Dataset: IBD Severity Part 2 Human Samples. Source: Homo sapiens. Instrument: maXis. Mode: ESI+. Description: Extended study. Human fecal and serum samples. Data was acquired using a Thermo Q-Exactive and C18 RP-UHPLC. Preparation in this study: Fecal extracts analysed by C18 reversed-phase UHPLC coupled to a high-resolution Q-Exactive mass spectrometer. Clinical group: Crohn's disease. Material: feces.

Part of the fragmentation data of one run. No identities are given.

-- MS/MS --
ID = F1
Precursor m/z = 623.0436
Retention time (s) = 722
#Product m/z|relative abundance
158.9664|0.37
216.9242|0.20
413.9792|0.24
415.9711|0.23
476.0028|0.33
477.9935|0.41
540.0146|1.00
541.0123|0.24
558.0184|0.43
623.0392|0.98

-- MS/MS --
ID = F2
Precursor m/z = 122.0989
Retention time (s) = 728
#Product m/z|relative abundance
77.0396|0.30
79.0554|0.62
80.0515|0.10
92.0514|0.16
95.0498|0.08
105.0465|0.18
106.0663|1.00
107.0742|0.33
120.0828|0.54
122.0980|0.70

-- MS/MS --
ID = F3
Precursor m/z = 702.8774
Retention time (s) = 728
#Product m/z|relative abundance
90.9788|0.04
158.9668|0.11
226.9554|1.00
227.9594|0.04
294.9454|0.07
362.9320|0.19
363.9312|0.02
430.9202|0.08
431.9203|0.02
498.9122|0.02

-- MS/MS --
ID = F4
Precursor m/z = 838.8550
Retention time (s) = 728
#Product m/z|relative abundance
158.9657|0.07
226.9549|0.95
294.9431|0.14
362.9320|0.77
363.9342|0.07
430.9196|1.00
431.9241|0.08
498.9092|0.28
566.8951|0.17
634.8812|0.08

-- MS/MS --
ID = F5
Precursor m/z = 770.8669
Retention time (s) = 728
#Product m/z|relative abundance
90.9784|0.08
158.9660|0.11
226.9550|1.00
227.9588|0.05
294.9422|0.11
362.9314|0.39
363.9372|0.03
430.9201|0.30
498.9051|0.06
566.8993|0.02

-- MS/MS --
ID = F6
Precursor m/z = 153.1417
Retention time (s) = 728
#Product m/z|relative abundance
96.0818|0.13
98.0856|0.11
108.0783|0.05
111.0922|0.26
125.1105|0.15
137.1134|0.05
153.1404|1.00

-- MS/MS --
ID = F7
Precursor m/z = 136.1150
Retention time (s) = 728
#Product m/z|relative abundance
64.9287|0.18
77.0395|0.10
79.0558|0.13
92.0492|0.04
106.0668|0.20
118.0678|0.06
120.0822|1.00
121.0899|0.78
122.0931|0.07
134.0991|0.09

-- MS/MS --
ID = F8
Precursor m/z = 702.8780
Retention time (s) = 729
#Product m/z|relative abundance
158.9663|0.17
226.9546|1.00
362.9332|0.20
430.9214|0.13
660.7751|0.10
678.3925|0.13
678.5956|0.13
686.9926|0.12
687.1929|0.12
687.3942|0.14

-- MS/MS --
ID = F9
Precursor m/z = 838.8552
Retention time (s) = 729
#Product m/z|relative abundance
133.0869|0.07
158.9680|0.08
226.9552|1.00
294.9448|0.27
362.9323|0.99
430.9208|0.88
431.9254|0.11
498.9084|0.28
566.9053|0.17
634.8821|0.07

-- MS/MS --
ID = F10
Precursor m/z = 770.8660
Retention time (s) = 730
#Product m/z|relative abundance
89.0613|0.05
158.9662|0.11
226.9549|1.00
232.1335|0.04
294.9413|0.13
362.9307|0.46
363.9343|0.05
430.9208|0.35
431.9233|0.04
498.9148|0.04

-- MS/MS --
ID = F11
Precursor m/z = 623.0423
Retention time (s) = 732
#Product m/z|relative abundance
289.9442|0.09
331.9586|0.07
393.9732|0.19
415.9721|0.11
455.9876|0.17
475.9948|0.22
477.9913|0.33
540.0050|1.00
541.0082|0.09
558.0192|0.29
